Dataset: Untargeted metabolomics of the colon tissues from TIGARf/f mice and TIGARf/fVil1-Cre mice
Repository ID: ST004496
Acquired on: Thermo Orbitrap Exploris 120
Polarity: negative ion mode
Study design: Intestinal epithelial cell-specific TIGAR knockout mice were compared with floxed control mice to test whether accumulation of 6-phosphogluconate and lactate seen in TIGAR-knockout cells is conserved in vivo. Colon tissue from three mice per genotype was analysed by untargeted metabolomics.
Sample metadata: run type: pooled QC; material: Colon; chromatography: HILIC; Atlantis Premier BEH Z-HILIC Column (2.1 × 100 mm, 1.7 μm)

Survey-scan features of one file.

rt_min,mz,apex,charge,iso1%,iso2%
4.37,221.155,3.2e4,-,-,-
4.37,504.993,3.1e4,-,-,-
4.37,628.982,2.8e4,-,-,-
4.37,792.989,2.4e4,-,-,-
4.37,126.905,2.9e5,-,-,-
4.37,729.941,3.8e4,-,-,-
4.37,735.954,3.4e4,-,-,-
4.37,425.040,2.8e4,-,-,-
4.37,612.955,2.7e4,-,-,-
4.37,203.074,2.3e4,-,-,-
4.37,628.930,2.3e4,-,-,-
4.38,271.974,4.2e4,-,-,-
4.38,179.056,4.1e5,-,-,-
4.38,159.015,5.7e4,-,-,-
4.38,493.994,2.6e4,-,-,-
4.38,155.947,2.5e4,-,-,-
4.38,291.091,2.2e4,-,-,-
4.39,92.025,3.8e4,-,-,-
4.39,202.074,2.5e4,-,-,-
4.39,128.035,4.9e5,-,-,-
4.39,176.981,6.0e4,-,-,-
4.39,625.956,3.5e4,-,-,-
4.39,262.955,2.3e4,-,-,-
4.40,74.025,2.8e5,-,-,-
4.40,530.040,5.1e4,-,-,-
4.40,610.957,4.8e4,1,36,-
4.40,425.964,2.3e4,-,-,-
4.40,135.031,5.9e4,-,-,-
4.40,201.032,2.9e4,-,-,-
4.40,297.244,2.6e4,-,-,-
4.41,507.043,4.3e4,-,-,-
4.41,201.019,3.2e4,-,-,-
4.41,344.038,2.6e4,-,-,-
4.41,114.920,2.4e4,-,-,-
4.41,511.939,2.5e4,-,-,-
4.42,470.996,3.4e4,-,-,-
4.42,136.027,2.3e4,-,-,-
4.42,210.150,2.5e4,-,-,-
4.42,180.067,2.4e4,-,-,-
4.42,695.011,4.9e4,-,-,-
4.42,483.001,3.2e4,-,-,-
4.43,126.905,3.0e5,-,-,-
4.43,135.031,6.1e4,-,-,-
4.43,568.973,3.9e4,-,-,-
4.43,350.040,3.0e4,-,-,-
4.43,178.978,2.8e4,-,-,-
4.43,181.009,2.5e4,-,-,-
4.43,710.985,2.4e4,-,-,-
4.43,231.944,2.3e4,-,-,-
4.43,101.981,2.3e4,-,-,-
4.44,450.009,1.0e5,1,33,-
4.44,141.021,3.3e4,-,-,-
4.44,167.144,2.3e4,-,-,-
4.45,448.037,8.9e4,-,-,-
4.45,587.929,2.4e4,-,-,-
4.45,612.955,2.3e4,-,-,-
4.45,184.010,1.3e5,-,-,-
4.45,717.005,1.2e5,-,-,-
4.45,100.040,2.4e4,-,-,-
4.46,202.029,2.8e5,1,5,-
4.46,856.966,3.1e4,-,-,-
4.46,171.015,2.5e4,-,-,-
4.47,179.056,3.9e5,-,-,-
4.47,126.905,2.8e5,-,-,-
4.47,201.019,3.2e4,-,-,-
4.47,141.013,3.0e4,-,-,-
4.47,183.139,2.9e4,-,-,-
4.47,128.035,4.5e5,-,-,-
4.47,175.025,1.4e5,-,-,-
4.47,284.032,3.3e4,-,-,-
4.48,119.947,2.5e5,-,-,-
4.48,221.155,2.6e4,-,-,-
4.48,184.010,1.4e5,-,-,-
4.48,233.155,5.1e4,-,-,-
4.49,224.803,4.6e4,-,-,-
4.49,141.013,2.9e4,-,-,-
4.49,193.087,2.8e4,-,-,-
4.49,161.022,2.7e4,-,-,-
4.49,298.130,2.6e4,-,-,-
4.49,748.953,2.5e4,-,-,-
4.49,696.013,2.4e4,-,-,-
4.49,123.902,1.1e5,-,-,-
4.49,345.034,2.6e4,-,-,-
4.49,219.978,2.4e4,-,-,-
4.50,194.906,4.9e5,-,-,-
4.50,175.025,3.8e5,1,7,-
4.50,115.004,1.2e5,-,-,-
4.50,366.033,5.1e4,-,-,-
4.50,637.977,5.1e4,-,-,-
4.50,134.865,4.1e4,-,-,-
4.50,134.866,3.2e4,-,-,-
4.50,142.999,2.8e4,-,-,-
4.50,226.801,2.6e4,-,-,-
4.51,447.034,3.3e5,-,-,-
4.51,613.008,6.4e4,-,-,-
4.51,650.976,6.2e4,-,-,-
4.51,201.019,3.1e4,-,-,-
4.51,103.957,2.8e4,-,-,-
4.52,285.026,7.5e4,-,-,-
4.52,124.040,2.5e4,-,-,-
